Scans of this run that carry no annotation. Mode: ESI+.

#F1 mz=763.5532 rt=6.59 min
Large (> 25 %): 184.0729; 185.0761; 186.0777
Small (≤ 25 %): 124.9995; 187.0806; 761.1393

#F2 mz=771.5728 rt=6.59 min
Large (> 25 %): 184.0732; 630.5403; 760.5835
Small (≤ 25 %): 185.0767; 577.5147; 599.5013; 628.5358; 723.4949; 761.5894; 762.5972

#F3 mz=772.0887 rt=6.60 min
Large (> 25 %): 184.0725; 760.5823; 761.5850
Small (≤ 25 %): 146.9812; 577.5199; 599.4976; 600.5012; 723.4940; 724.4917; 762.5929

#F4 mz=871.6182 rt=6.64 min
Large (> 25 %): 655.5643
Small (≤ 25 %): 854.5895; 871.6160

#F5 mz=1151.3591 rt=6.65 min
Large (> 25 %): 760.5825; 782.5610; 1151.3585
Small (≤ 25 %): 184.0748; 723.4944; 748.5869; 783.5737; 786.5976; 792.6136

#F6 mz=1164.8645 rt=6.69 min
Large (> 25 %): 760.5800; 782.5612; 786.5987; 787.5956; 808.5804; 1164.8600
Small (≤ 25 %): 748.5890; 761.5873; 783.5595; 809.5752

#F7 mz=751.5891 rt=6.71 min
Large (> 25 %): 361.2739; 362.2776; 364.2614; 387.2892; 388.2930; 390.2768; 391.2806; 610.5261
Small (≤ 25 %): 365.2647; 733.5337

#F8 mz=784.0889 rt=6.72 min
Large (> 25 %): 184.0733; 762.5966
Small (≤ 25 %): 185.0785; 600.5101; 628.5262; 724.4753; 760.5812; 763.6002; 764.5862; 782.5629

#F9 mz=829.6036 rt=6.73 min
Large (> 25 %): 613.5550; 771.6039; 812.5773; 829.6047
Small (≤ 25 %): 102.0559; 184.0722; 352.3221; 544.2986; 572.3330; 644.5685

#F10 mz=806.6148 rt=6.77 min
Large (> 25 %): 184.0725; 665.5491; 719.5555; 748.5828
Small (≤ 25 %): 520.5114; 577.5095; 578.5209; 607.5458; 621.5665; 651.5323

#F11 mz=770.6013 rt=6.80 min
Large (> 25 %): 770.5985
Small (≤ 25 %): 184.0724; 627.5321; 628.5370; 629.5394

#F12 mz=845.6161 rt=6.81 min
Large (> 25 %): 787.6006; 845.6264
Small (≤ 25 %): 184.0724; 660.5847; 704.5626; 786.5951

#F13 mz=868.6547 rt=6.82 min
Large (> 25 %): 683.5941; 810.5964
Small (≤ 25 %): 184.0720

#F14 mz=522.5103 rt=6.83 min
Large (> 25 %): 265.2722; 522.5158
Small (≤ 25 %): 253.2771; 264.2698; 266.2781; 282.2786; 283.2790; 492.5058; 504.4752; 504.5046

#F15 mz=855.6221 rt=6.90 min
Large (> 25 %): 627.5323; 639.5671; 768.5475; 797.6166; 838.5922; 855.6329
Small (≤ 25 %): 102.0559; 352.3199; 389.3057; 570.3182

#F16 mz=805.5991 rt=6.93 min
Large (> 25 %): 747.6054
Small (≤ 25 %): 184.0726; 520.3008; 589.5535; 746.6033; 788.5770

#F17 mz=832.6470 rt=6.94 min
Large (> 25 %): 774.5967
Small (≤ 25 %): 184.0718; 575.3485; 604.5338; 616.5698; 691.5581; 745.5786; 815.5932

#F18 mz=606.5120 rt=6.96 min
Large (> 25 %): 339.2887; 571.4690; 589.4833; 606.5083
Small (≤ 25 %): 233.1955; 285.2415; 313.2731; 333.2362; 337.2767; 589.5129

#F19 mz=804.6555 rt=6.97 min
Large (> 25 %): 746.6029
Small (≤ 25 %): 184.0733; 804.6512

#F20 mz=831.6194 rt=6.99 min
Large (> 25 %): 615.5673; 773.6166; 814.5915; 831.6171
Small (≤ 25 %): 102.0565; 184.0714; 546.3140; 574.3479; 603.5336; 744.5663

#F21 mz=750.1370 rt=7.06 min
Large (> 25 %): 184.0718; 185.0761; 279.2602; 339.2969; 361.2645; 387.2901; 565.5719; 609.5220
Small (≤ 25 %): 359.2492; 390.2715

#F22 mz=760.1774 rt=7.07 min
Large (> 25 %): 184.0729
Small (≤ 25 %): 125.0001; 185.0754; 619.5507

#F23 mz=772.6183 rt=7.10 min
Large (> 25 %): 184.0724; 631.5532
Small (≤ 25 %): 629.5477; 630.5515

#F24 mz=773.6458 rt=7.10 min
Large (> 25 %): 184.0724; 632.5569
Small (≤ 25 %): 185.0756; 630.5499; 631.5521; 762.5977; 771.1325

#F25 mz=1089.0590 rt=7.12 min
Large (> 25 %): 534.5220; 537.5348; 1089.0613
Small (≤ 25 %): 281.2924; 299.2966; 537.3885; 552.5384; 762.5839; 788.6138; 790.6053

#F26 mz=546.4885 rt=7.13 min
Large (> 25 %): 74.0983; 546.4871
Small (≤ 25 %): 133.1016; 262.2491; 280.2738; 528.5145

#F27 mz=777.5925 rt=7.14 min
Large (> 25 %): 385.2721; 386.2759; 392.2903; 393.2949; 636.5401
Small (≤ 25 %): 184.0727; 307.2981; 308.3007; 509.2852; 759.5430

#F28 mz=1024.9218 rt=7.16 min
Large (> 25 %): 534.5187; 552.5348; 788.6144
Small (≤ 25 %): 264.2637; 516.5060; 728.5573; 811.6228; 838.6144; 838.6371; 1024.9226

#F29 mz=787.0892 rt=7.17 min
Large (> 25 %): 184.0737
Small (≤ 25 %): 124.9982; 185.0753; 751.5112; 752.5020; 762.6011; 763.6060; 784.1442; 784.5829; 785.5826

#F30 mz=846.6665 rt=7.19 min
Large (> 25 %): 788.6114
Small (≤ 25 %): 184.0730; 705.5776; 846.6594

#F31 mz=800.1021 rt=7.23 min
Large (> 25 %): 184.0726; 788.6155; 789.6169; 800.1038
Small (≤ 25 %): 185.0772; 627.5307; 628.5275; 658.5754; 751.5229; 752.5256

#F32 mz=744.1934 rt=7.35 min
Large (> 25 %): 184.0747; 603.5308
Small (≤ 25 %): 366.3026; 602.5209; 603.5815; 629.5417

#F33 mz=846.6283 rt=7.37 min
Large (> 25 %): 788.6122; 846.6276
Small (≤ 25 %): 184.0727; 641.5778; 661.6041; 663.5640; 705.5771; 746.6002; 786.5179; 787.5535

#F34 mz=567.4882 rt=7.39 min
Large (> 25 %): 264.2679; 265.2715; 549.5407
Small (≤ 25 %): 252.2682; 253.2706; 282.2790; 283.2820; 519.5309; 531.5319

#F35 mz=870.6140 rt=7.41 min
Large (> 25 %): 685.6111; 870.6216
Small (≤ 25 %): 184.0733; 687.5749; 767.4910; 810.5323; 811.5568; 812.6248

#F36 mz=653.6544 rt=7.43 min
Large (> 25 %): 88.1136; 653.6513
Small (≤ 25 %): 252.2706; 264.2695; 282.2745; 530.5187; 530.5365; 538.5259; 548.5397; 566.5527

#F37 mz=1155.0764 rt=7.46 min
Large (> 25 %): 588.5302
Small (≤ 25 %): 589.4785; 589.5298

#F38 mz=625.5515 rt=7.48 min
Large (> 25 %): 59.0637; 625.5521
Small (≤ 25 %): 60.0683; 88.1126; 264.2642; 496.2696; 538.5370; 549.5464; 608.3970; 608.5291

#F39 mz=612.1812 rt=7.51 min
Large (> 25 %): 577.5082; 612.1804
Small (≤ 25 %): 313.2694; 314.2768; 315.2778; 338.2777; 339.2855; 355.0704; 356.0768; 357.0645

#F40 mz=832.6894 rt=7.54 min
Large (> 25 %): 774.6335; 832.6829
Small (≤ 25 %): 184.0735

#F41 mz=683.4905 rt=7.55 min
Large (> 25 %): 666.4608
Small (≤ 25 %): 496.2672; 497.2682; 498.2744; 553.3321; 554.3348; 609.3934; 610.3986; 665.4574; 683.4885

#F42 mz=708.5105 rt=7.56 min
Large (> 25 %): 663.4501; 708.5101
Small (≤ 25 %): 439.1972; 495.2614; 551.3254; 565.5496; 566.5618; 567.5608; 607.3870

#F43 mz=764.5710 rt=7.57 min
Large (> 25 %): 764.5683
Small (≤ 25 %): 101.1085; 102.1284; 184.0728; 495.2660; 551.3278; 565.5536; 579.5327; 607.3894; 663.4485

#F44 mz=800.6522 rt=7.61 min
Large (> 25 %): 800.6441
Small (≤ 25 %): 184.0726; 657.5785; 658.5814; 659.5842

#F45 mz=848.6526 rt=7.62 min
Large (> 25 %): 790.6275; 848.6518
Small (≤ 25 %): 184.0725; 663.6115; 707.5959

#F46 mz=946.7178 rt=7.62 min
Large (> 25 %): 604.5963; 928.6994; 946.7121
Small (≤ 25 %): 264.2658; 586.5874; 622.6109; 761.6444; 766.6561; 815.6899; 886.6245

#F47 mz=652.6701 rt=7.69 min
Large (> 25 %): 652.6661
Small (≤ 25 %): 59.0642; 88.1136; 281.2937; 282.2785; 310.3050; 327.3398; 537.5194; 565.5648

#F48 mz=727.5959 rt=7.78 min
Large (> 25 %): 727.5863
Small (≤ 25 %): 59.0642; 607.4684; 629.5389; 667.4844; 686.4269; 710.6016

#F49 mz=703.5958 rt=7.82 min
Large (> 25 %): 703.5956
Small (≤ 25 %): 59.0638; 184.0723; 686.5656

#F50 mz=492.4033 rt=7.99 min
Large (> 25 %): 102.1283; 363.1712; 475.2997; 492.4045
Small (≤ 25 %): 251.0446; 307.1075; 391.2890; 419.2230; 419.2465; 475.4022

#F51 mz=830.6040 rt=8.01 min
Large (> 25 %): 830.5997
Small (≤ 25 %): 164.0094; 184.0737; 185.0749; 650.6460; 651.6506; 689.5900; 770.5334; 787.5604; 813.6996

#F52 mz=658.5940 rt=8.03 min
Large (> 25 %): 357.2976; 385.3294; 623.5525; 641.5652
Small (≤ 25 %): 310.0319; 311.0428; 593.3785; 623.4145; 640.5872; 641.4147

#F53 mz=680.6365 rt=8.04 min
Large (> 25 %): 663.4500; 680.6266
Small (≤ 25 %): 59.0629; 439.1995; 495.2644; 551.3259; 603.5823; 607.3836

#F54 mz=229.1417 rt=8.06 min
Large (> 25 %): 59.0626; 105.0746; 129.0623; 169.0865; 169.9642; 176.1494; 187.1139; 187.1477; 211.1278; 229.1415

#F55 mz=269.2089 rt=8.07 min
Large (> 25 %): 251.2005; 269.2067
Small (≤ 25 %): 127.0862; 135.1059; 153.1034; 209.0892; 210.1595; 233.1919; 252.1503; 252.1862

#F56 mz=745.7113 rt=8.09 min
Large (> 25 %): 628.6041; 646.6138; 745.7219
Small (≤ 25 %): 262.2535; 264.2670; 604.5222; 604.5516; 610.5911; 630.5535; 685.5072

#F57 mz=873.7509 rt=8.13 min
Large (> 25 %): 815.6943
Small (≤ 25 %): 184.0722; 873.7479

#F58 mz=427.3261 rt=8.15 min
Large (> 25 %): 427.3280
Small (≤ 25 %): 59.0667; 86.0936; 162.9457; 184.0719; 185.1179; 264.2628; 324.3181; 369.2041; 418.3192

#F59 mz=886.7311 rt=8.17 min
Large (> 25 %): 828.6733; 886.7311
Small (≤ 25 %): 184.0717; 745.6365; 804.5678; 810.6838; 826.5711; 828.5671; 837.6760

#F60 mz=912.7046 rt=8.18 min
Large (> 25 %): 854.6916
Small (≤ 25 %): 184.0712; 197.0789; 825.5598; 895.6786

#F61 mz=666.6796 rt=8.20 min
Large (> 25 %): 59.0632; 342.3067; 343.3128; 364.2947; 631.5532; 648.6264; 649.5643
Small (≤ 25 %): 341.3047; 365.2966; 551.4966

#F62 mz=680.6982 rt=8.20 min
Large (> 25 %): 663.4484; 680.6953
Small (≤ 25 %): 59.0647; 88.1133; 495.2588; 551.3286; 593.5949; 607.3882; 617.6061; 635.6129

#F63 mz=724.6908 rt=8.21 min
Large (> 25 %): 724.6929
Small (≤ 25 %): 59.0641; 132.1142; 132.1360; 278.2517; 364.2642; 429.3612; 604.5244; 666.5446; 666.6524

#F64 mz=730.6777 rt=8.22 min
Large (> 25 %): 730.6783
Small (≤ 25 %): 59.0635; 184.0694; 339.2920; 367.3212; 392.2893; 589.5412; 615.5750; 654.6147; 712.6024

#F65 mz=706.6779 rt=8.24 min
Large (> 25 %): 706.6730
Small (≤ 25 %): 59.0639; 184.0715; 591.5256; 591.5427; 629.5447; 630.6093; 648.6042; 704.4178

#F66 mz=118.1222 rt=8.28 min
Large (> 25 %): 86.0977; 118.1240
Small (≤ 25 %): 58.0697; 72.0822; 74.0615; 100.1121; 101.1210

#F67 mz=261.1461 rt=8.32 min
Large (> 25 %): 98.9766; 99.9775; 140.0014; 140.9996; 160.0009; 201.0229
Small (≤ 25 %): 95.0922; 159.0014; 200.0611; 244.1938

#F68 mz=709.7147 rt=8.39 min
Large (> 25 %): 709.7109
Small (≤ 25 %): 59.0632; 88.1132; 264.2676; 586.5873; 604.6005; 622.6089; 632.6160; 633.6263; 650.6335

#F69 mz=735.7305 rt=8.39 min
Large (> 25 %): 88.1133; 630.6152; 735.7299
Small (≤ 25 %): 264.2663; 600.6052; 612.6063; 648.6248

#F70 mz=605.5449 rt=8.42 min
Large (> 25 %): 264.2681; 265.2707; 587.5911
Small (≤ 25 %): 252.2684; 253.2716; 282.2783; 283.2826; 340.3538; 341.3603; 575.5970

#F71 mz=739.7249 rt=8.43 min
Large (> 25 %): 118.1231; 739.7265
Small (≤ 25 %): 88.1150; 604.5970; 630.6171; 648.6224; 654.6258; 670.6028; 671.6070; 677.6157

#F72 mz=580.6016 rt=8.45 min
Large (> 25 %): 268.2986; 562.5861; 580.5995
Small (≤ 25 %): 110.1025; 312.3275; 517.4434; 522.5188; 529.4490; 563.5762; 578.7395

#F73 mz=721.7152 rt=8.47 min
Large (> 25 %): 604.5966; 630.6155; 721.7153
Small (≤ 25 %): 59.0638; 74.0986; 264.2657; 580.5320; 606.5472; 622.6014; 648.6240

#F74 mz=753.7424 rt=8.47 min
Large (> 25 %): 132.1376; 671.6212; 753.7466
Small (≤ 25 %): 350.3274; 362.2760; 389.2918; 578.5103; 671.5499; 671.5867; 693.4957

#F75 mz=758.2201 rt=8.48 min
Large (> 25 %): 758.2162
Small (≤ 25 %): 147.0654; 207.0309; 221.0840; 281.0504; 341.0169; 355.0692; 415.0349; 429.0864; 503.1041

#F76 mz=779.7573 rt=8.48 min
Large (> 25 %): 132.1381; 744.6181; 779.7544
Small (≤ 25 %): 221.0487; 222.0365; 473.3274; 474.3357; 491.3503; 744.6496; 762.6283

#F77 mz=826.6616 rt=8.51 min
Large (> 25 %): 808.6987; 826.6694
Small (≤ 25 %): 264.2677; 278.2829; 621.6138; 628.6362; 646.6457; 664.6523; 767.5936

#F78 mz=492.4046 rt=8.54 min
Large (> 25 %): 102.1274; 475.2930; 492.3991
Small (≤ 25 %): 88.1146; 307.1116; 363.1654; 391.2777; 411.0925; 419.2265; 489.7952

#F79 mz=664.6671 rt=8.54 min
Large (> 25 %): 664.6649
Small (≤ 25 %): 59.0633; 496.2647; 549.4833; 565.5787; 606.6156; 608.3831; 629.5370; 646.6293; 647.6520

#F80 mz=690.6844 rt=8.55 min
Large (> 25 %): 690.6747
Small (≤ 25 %): 59.0639; 310.2987; 310.3136; 350.3414; 353.3511; 369.3349; 575.4969; 632.6265; 655.5652

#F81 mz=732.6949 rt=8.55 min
Large (> 25 %): 732.6925
Small (≤ 25 %): 59.0638; 184.0716; 591.5464; 591.6071; 632.6285; 633.6345; 647.6179; 656.6429; 697.5964

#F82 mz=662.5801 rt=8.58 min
Large (> 25 %): 644.6273
Small (≤ 25 %): 264.2651; 278.2832; 547.4734; 614.6030; 626.6152; 626.6353; 644.6827; 645.5515; 645.5912

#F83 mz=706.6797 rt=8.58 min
Large (> 25 %): 706.6777
Small (≤ 25 %): 59.0633; 184.0724; 262.2511; 591.5244; 612.6049; 630.6094; 630.6393; 648.6271; 672.6244

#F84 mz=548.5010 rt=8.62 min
Large (> 25 %): 149.0605; 419.3508; 475.4117; 548.5035
Small (≤ 25 %): 107.0502; 163.1091; 167.0680; 308.2885; 530.5272; 531.4727

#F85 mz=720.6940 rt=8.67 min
Large (> 25 %): 605.5469; 720.6924
Small (≤ 25 %): 59.0628; 184.0715; 579.5312; 601.5119; 644.6428; 685.5915; 703.5141; 703.6041

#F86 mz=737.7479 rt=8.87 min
Large (> 25 %): 88.1135; 632.6302; 737.7440
Small (≤ 25 %): 264.2681; 282.2765; 614.6190; 650.6407

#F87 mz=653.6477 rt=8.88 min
Large (> 25 %): 635.6422; 653.6517
Small (≤ 25 %): 264.2673; 265.2710; 266.2741; 267.2802; 617.6290; 618.5882; 633.6310; 636.5953

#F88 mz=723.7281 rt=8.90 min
Large (> 25 %): 632.6284; 723.7318
Small (≤ 25 %): 74.0986; 252.2688; 264.2688; 282.2769; 602.6163; 614.6246; 650.6412; 706.5093

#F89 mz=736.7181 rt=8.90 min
Large (> 25 %): 701.5640; 736.7135
Small (≤ 25 %): 179.0017; 431.2726; 431.2882; 449.2877; 683.5487; 719.5117; 719.5401; 719.5938

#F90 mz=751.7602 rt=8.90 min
Large (> 25 %): 102.1287; 751.7581
Small (≤ 25 %): 88.1135; 264.2705; 632.6271; 633.6405; 634.6403; 650.6397; 652.6514; 710.3817

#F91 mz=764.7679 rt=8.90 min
Large (> 25 %): 579.5316; 764.7712
Small (≤ 25 %): 88.1132; 102.1278; 264.2619; 633.6339; 658.6520; 659.6485; 677.6626; 706.5377

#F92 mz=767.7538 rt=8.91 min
Large (> 25 %): 118.1230; 767.7552
Small (≤ 25 %): 86.0968; 88.1152; 264.2697; 626.5087; 632.6056; 632.6368; 650.6532; 709.3797

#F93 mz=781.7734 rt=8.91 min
Large (> 25 %): 132.1380; 781.7758
Small (≤ 25 %): 86.0984; 746.6126; 764.6476

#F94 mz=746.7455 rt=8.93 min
Large (> 25 %): 746.7447
Small (≤ 25 %): 88.1129; 184.0720; 369.3516; 473.3794; 605.5466; 631.5587; 647.4487; 659.6465; 729.6286

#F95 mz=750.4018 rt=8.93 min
Large (> 25 %): 709.3745
Small (≤ 25 %): 88.1134; 750.4011

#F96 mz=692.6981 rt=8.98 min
Large (> 25 %): 577.5150; 692.6960
Small (≤ 25 %): 59.0636; 674.6780; 675.4901

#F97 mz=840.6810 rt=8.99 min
Large (> 25 %): 840.6788
Small (≤ 25 %): 339.2864; 367.3213; 393.3314; 448.3524; 474.3699; 502.4010; 655.5639; 699.6622; 775.5440

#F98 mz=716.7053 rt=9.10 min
Large (> 25 %): 59.0632; 350.3390; 379.3687; 430.3707; 575.4992; 601.5182; 699.5248
Small (≤ 25 %): 165.0911; 447.3866; 609.2619

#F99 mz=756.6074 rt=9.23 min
Large (> 25 %): 756.6047
Small (≤ 25 %): 100.1128; 184.0735; 337.2409; 389.3032; 397.2888; 551.5042; 696.5809; 721.6672; 739.6611

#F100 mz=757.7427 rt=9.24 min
Large (> 25 %): 757.7366
Small (≤ 25 %): 83.0887; 100.1137; 315.2644; 337.2400; 338.2456; 696.5909; 697.5879; 740.6633; 755.3113

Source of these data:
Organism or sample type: Homo sapiens
Study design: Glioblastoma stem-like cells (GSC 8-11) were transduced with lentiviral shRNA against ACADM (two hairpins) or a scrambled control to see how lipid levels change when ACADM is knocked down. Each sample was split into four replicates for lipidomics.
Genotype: ACADM knockdown (shACADM6)
Strain: GSC 8-11
Material: cultured cells
Data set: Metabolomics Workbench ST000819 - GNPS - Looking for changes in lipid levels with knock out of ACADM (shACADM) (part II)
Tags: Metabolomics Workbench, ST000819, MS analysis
